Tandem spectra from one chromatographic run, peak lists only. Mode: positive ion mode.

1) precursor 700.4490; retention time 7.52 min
267.269:78 341.309:100 342.308:37 359.318:17 543.350:33

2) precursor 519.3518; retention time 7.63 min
86.097:4 104.108:16 184.044:3 184.074:100 258.111:4 341.301:4 506.358:7 516.368:11 517.375:3

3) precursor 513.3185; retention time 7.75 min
85.103:4 95.084:4 97.101:4 98.985:13 123.121:3 155.010:6 341.305:100 342.307:25 343.319:5 511.338:4

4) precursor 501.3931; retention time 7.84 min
333.279:26 407.321:6 498.361:5 501.390:100

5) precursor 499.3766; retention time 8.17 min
184.074:3 323.196:2 441.216:23 442.220:3 497.279:68 497.357:13 499.376:100

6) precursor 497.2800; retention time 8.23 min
184.071:16 441.211:16 495.346:100 497.283:52

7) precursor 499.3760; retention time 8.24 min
497.281:11 497.366:13 499.376:100

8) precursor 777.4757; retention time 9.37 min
184.074:8 203.053:6 254.826:7 256.821:5 258.817:6 347.095:14 452.368:8 453.374:5 774.499:5 777.479:100

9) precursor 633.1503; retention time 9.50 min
184.889:2 223.064:4 225.047:4 285.010:3 286.014:2 287.004:2 299.063:5 300.064:4 301.058:3 355.071:4 356.063:3 357.067:8 358.057:3 361.028:3 373.098:2 633.151:100

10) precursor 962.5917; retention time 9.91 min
681.351:15 683.363:15 736.539:23 737.525:15 962.588:100

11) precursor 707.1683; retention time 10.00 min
703.460:2 707.169:100

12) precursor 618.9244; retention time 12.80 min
393.972:26 455.996:38 475.990:28 477.990:51 540.002:100 558.030:40 615.581:39

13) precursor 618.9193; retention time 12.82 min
287.947:24 331.952:22 368.947:23 393.977:24 540.013:100 615.585:36 616.583:23

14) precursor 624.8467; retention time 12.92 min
226.950:3 393.970:4 477.992:4 540.006:13 558.020:3 622.030:100 623.036:17

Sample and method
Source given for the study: food metagenome
MS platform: maXis
Run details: material: tomato; method: C18 reversed-phase UHPLC, maXis Impact, positive mode; extract: ethanol
Dataset: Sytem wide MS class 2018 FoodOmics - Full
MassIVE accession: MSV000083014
